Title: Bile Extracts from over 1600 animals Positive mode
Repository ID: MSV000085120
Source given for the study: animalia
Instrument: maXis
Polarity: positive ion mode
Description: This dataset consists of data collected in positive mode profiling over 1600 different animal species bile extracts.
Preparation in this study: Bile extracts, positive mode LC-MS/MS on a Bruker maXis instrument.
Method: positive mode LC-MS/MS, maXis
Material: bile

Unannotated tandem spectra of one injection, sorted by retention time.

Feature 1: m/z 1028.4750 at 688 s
peak_list = [(158.969, 8), (226.957, 13), (542.259, 11), (754.484, 11), (780.503, 6), (824.511, 100), (825.398, 7), (825.501, 40), (826.498, 13), (892.462, 8)]

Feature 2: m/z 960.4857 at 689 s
peak_list = [(226.933, 9), (542.247, 24), (543.262, 6), (824.313, 6), (824.363, 6), (824.515, 100), (825.450, 18), (825.521, 60), (826.514, 24), (827.541, 9)]

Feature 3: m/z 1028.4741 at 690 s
peak_list = [(226.939, 9), (542.261, 15), (543.247, 7), (754.457, 8), (824.511, 100), (825.416, 12), (825.516, 70), (826.427, 9), (826.508, 26), (827.526, 10)]

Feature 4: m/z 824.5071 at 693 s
peak_list = [(226.952, 5), (540.237, 4), (542.130, 4), (542.253, 100), (543.186, 7), (543.251, 28), (544.247, 5), (545.231, 6), (754.469, 8), (824.501, 97)]

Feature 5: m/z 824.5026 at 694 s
peak_list = [(216.918, 3), (226.955, 3), (524.243, 3), (542.113, 6), (542.252, 86), (543.250, 21), (544.253, 8), (545.270, 4), (754.465, 4), (824.504, 100)]

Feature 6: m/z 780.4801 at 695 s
peak_list = [(226.949, 10), (337.245, 6), (484.245, 6), (502.205, 5), (526.168, 7), (526.250, 87), (527.259, 44), (528.265, 8), (529.242, 10), (780.477, 100)]

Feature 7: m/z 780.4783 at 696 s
peak_list = [(174.966, 5), (208.966, 5), (226.947, 8), (415.084, 5), (526.126, 5), (526.246, 100), (527.256, 35), (528.253, 12), (647.548, 8), (780.470, 91)]

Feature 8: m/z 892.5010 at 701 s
peak_list = [(158.969, 5), (226.952, 11), (542.255, 44), (543.251, 13), (824.508, 100), (825.508, 47), (826.486, 12), (826.524, 14), (827.517, 8), (889.688, 7)]

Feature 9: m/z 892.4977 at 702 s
peak_list = [(158.967, 7), (226.954, 22), (542.250, 35), (543.252, 8), (824.507, 100), (825.417, 6), (825.516, 42), (826.484, 11), (826.534, 18), (827.518, 7)]

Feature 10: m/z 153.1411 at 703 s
peak_list = [(96.085, 5), (107.078, 5), (111.096, 11), (153.140, 100)]

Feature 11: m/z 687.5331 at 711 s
peak_list = [(135.011, 3), (281.005, 4), (319.185, 100), (320.191, 21), (369.340, 3), (685.434, 10), (687.528, 39)]

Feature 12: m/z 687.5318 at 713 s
peak_list = [(319.187, 100), (320.186, 19), (685.438, 5), (687.526, 38)]

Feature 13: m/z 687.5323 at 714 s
peak_list = [(319.185, 100), (320.191, 19), (685.437, 6), (687.528, 34)]

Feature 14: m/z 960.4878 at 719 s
peak_list = [(226.961, 7), (362.930, 7), (542.244, 37), (543.260, 20), (824.508, 100), (825.392, 9), (825.517, 63), (826.457, 11), (826.506, 17), (827.524, 9)]

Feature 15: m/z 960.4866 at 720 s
peak_list = [(226.908, 7), (226.954, 20), (542.250, 27), (543.253, 10), (754.468, 7), (824.509, 100), (825.372, 9), (825.513, 46), (826.517, 30), (827.512, 7)]

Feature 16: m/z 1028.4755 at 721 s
peak_list = [(226.953, 18), (542.218, 6), (542.257, 7), (822.505, 7), (824.512, 100), (825.397, 11), (825.511, 31), (826.464, 6), (826.519, 15), (827.543, 7)]

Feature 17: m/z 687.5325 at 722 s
peak_list = [(226.949, 7), (318.967, 4), (319.099, 5), (319.189, 100), (320.188, 10), (322.198, 4), (603.053, 4), (685.402, 13), (685.441, 31), (687.529, 35)]

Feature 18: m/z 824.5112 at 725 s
peak_list = [(226.946, 3), (540.241, 2), (542.123, 3), (542.253, 74), (543.159, 3), (543.256, 22), (544.246, 11), (754.453, 2), (824.512, 100)]

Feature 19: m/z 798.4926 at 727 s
peak_list = [(148.006, 7), (484.228, 7), (484.254, 10), (502.248, 16), (542.250, 92), (543.259, 39), (677.486, 11), (677.525, 14), (796.471, 11), (798.495, 100)]

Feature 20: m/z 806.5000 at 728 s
peak_list = [(148.006, 38), (395.248, 23), (484.247, 25), (485.265, 18), (502.253, 30), (526.252, 100), (527.249, 25), (677.517, 35), (678.509, 27), (806.508, 89)]

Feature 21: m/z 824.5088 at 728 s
peak_list = [(542.251, 96), (543.253, 27), (544.257, 7), (822.499, 4), (824.511, 100)]

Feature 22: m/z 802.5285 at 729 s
peak_list = [(148.004, 69), (395.251, 48), (484.247, 98), (502.255, 76), (520.267, 47), (542.251, 70), (677.510, 100), (678.519, 53), (799.506, 56), (802.534, 57)]

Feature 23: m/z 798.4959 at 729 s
peak_list = [(148.007, 16), (484.248, 15), (502.259, 17), (520.273, 7), (542.252, 87), (543.257, 28), (544.250, 11), (677.513, 25), (796.475, 10), (798.494, 100)]

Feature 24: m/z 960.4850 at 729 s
peak_list = [(542.256, 34), (543.244, 13), (824.380, 9), (824.512, 100), (825.333, 6), (825.420, 8), (825.514, 53), (826.516, 37), (827.509, 9), (827.548, 9)]

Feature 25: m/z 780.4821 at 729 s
peak_list = [(148.003, 56), (337.251, 49), (395.253, 17), (462.270, 53), (484.250, 16), (486.263, 32), (526.253, 87), (527.264, 27), (652.499, 21), (780.482, 100)]

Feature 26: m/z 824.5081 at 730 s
peak_list = [(542.251, 100), (543.255, 30), (544.252, 8), (822.495, 4), (824.506, 91)]

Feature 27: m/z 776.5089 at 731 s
peak_list = [(148.005, 100), (395.254, 32), (484.248, 61), (502.258, 77), (520.260, 30), (526.252, 26), (633.469, 28), (651.490, 79), (652.496, 42), (776.505, 38)]

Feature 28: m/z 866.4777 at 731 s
peak_list = [(542.239, 38), (543.264, 7), (544.259, 5), (585.438, 5), (798.345, 9), (798.490, 100), (799.379, 7), (799.499, 55), (800.489, 11), (801.500, 7)]

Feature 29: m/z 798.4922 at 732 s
peak_list = [(148.006, 13), (395.259, 7), (484.248, 13), (502.256, 12), (542.250, 99), (543.252, 30), (544.250, 8), (677.517, 17), (796.473, 5), (798.493, 100)]

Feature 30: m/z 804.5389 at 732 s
peak_list = [(148.006, 86), (395.257, 50), (484.247, 100), (485.253, 33), (502.256, 92), (520.268, 36), (677.508, 52), (678.515, 35), (679.526, 88), (804.540, 36)]

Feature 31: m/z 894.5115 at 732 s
peak_list = [(542.250, 53), (543.257, 15), (544.246, 7), (824.509, 62), (825.370, 3), (825.511, 30), (826.521, 100), (827.525, 46), (828.520, 18), (829.529, 4)]

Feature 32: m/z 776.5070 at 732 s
peak_list = [(148.006, 95), (395.259, 39), (484.244, 78), (502.253, 68), (520.271, 34), (526.260, 53), (633.482, 36), (651.491, 100), (652.495, 54), (776.509, 43)]

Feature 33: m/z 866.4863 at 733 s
peak_list = [(226.953, 22), (430.909, 8), (542.251, 38), (543.252, 14), (798.316, 5), (798.494, 100), (799.373, 5), (799.496, 41), (800.493, 13), (801.502, 4)]

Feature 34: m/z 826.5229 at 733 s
peak_list = [(226.951, 7), (542.251, 100), (543.253, 27), (544.251, 10), (824.507, 31), (826.522, 74)]

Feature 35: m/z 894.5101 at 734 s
peak_list = [(226.952, 20), (352.894, 6), (542.248, 48), (543.254, 14), (824.508, 51), (825.514, 28), (826.382, 8), (826.522, 100), (827.524, 48), (828.524, 15)]

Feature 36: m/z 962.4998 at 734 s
peak_list = [(226.952, 30), (420.884, 8), (430.909, 6), (542.251, 44), (543.250, 10), (824.510, 56), (825.520, 23), (826.520, 100), (827.521, 39), (828.517, 20)]

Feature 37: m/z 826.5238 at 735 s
peak_list = [(226.950, 9), (542.251, 100), (543.255, 36), (544.258, 11), (824.511, 44), (826.525, 71)]

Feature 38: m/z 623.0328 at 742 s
peak_list = [(351.956, 19), (393.970, 33), (413.974, 12), (415.965, 14), (455.981, 21), (475.994, 29), (477.984, 37), (540.005, 99), (558.018, 34), (623.029, 100)]

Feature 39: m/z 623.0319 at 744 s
peak_list = [(331.954, 11), (393.972, 33), (415.973, 17), (455.992, 22), (475.990, 24), (477.989, 39), (540.006, 100), (541.003, 11), (558.013, 33), (623.030, 94)]

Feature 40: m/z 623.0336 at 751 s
peak_list = [(331.953, 12), (393.972, 24), (413.980, 16), (415.971, 14), (455.989, 19), (475.995, 24), (477.990, 49), (540.005, 95), (558.019, 38), (623.033, 100)]

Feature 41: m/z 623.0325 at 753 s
peak_list = [(331.954, 13), (393.970, 26), (413.972, 17), (415.973, 15), (455.989, 19), (475.991, 21), (477.990, 44), (540.005, 100), (558.017, 35), (623.033, 91)]

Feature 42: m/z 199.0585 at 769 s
peak_list = [(126.959, 4), (143.072, 11), (144.080, 3), (153.964, 5), (157.087, 9), (169.085, 5), (170.097, 100), (171.104, 41), (172.110, 7), (175.060, 4)]

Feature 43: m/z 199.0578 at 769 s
peak_list = [(113.969, 4), (143.076, 12), (146.970, 5), (156.084, 4), (157.092, 24), (158.061, 6), (170.097, 100), (171.105, 58), (172.114, 11), (175.062, 14)]

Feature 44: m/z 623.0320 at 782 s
peak_list = [(393.971, 22), (413.976, 16), (415.974, 14), (455.987, 20), (475.991, 23), (477.987, 41), (540.005, 100), (541.010, 15), (558.014, 34), (623.032, 95)]

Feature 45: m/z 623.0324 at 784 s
peak_list = [(331.954, 14), (393.970, 26), (413.978, 16), (415.971, 12), (455.986, 21), (475.993, 23), (477.990, 37), (540.006, 100), (558.017, 36), (623.031, 97)]

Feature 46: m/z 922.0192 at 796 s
peak_list = [(301.147, 9), (550.943, 6), (622.028, 6), (690.493, 5), (922.022, 100)]

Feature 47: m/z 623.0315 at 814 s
peak_list = [(331.953, 13), (393.970, 25), (413.978, 16), (415.969, 13), (455.987, 18), (475.992, 25), (477.988, 38), (540.005, 100), (558.018, 36), (623.030, 93)]

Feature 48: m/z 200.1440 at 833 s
peak_list = [(118.042, 4), (134.061, 3), (157.087, 9), (158.105, 3), (170.100, 58), (171.103, 27), (172.111, 5), (200.145, 100)]
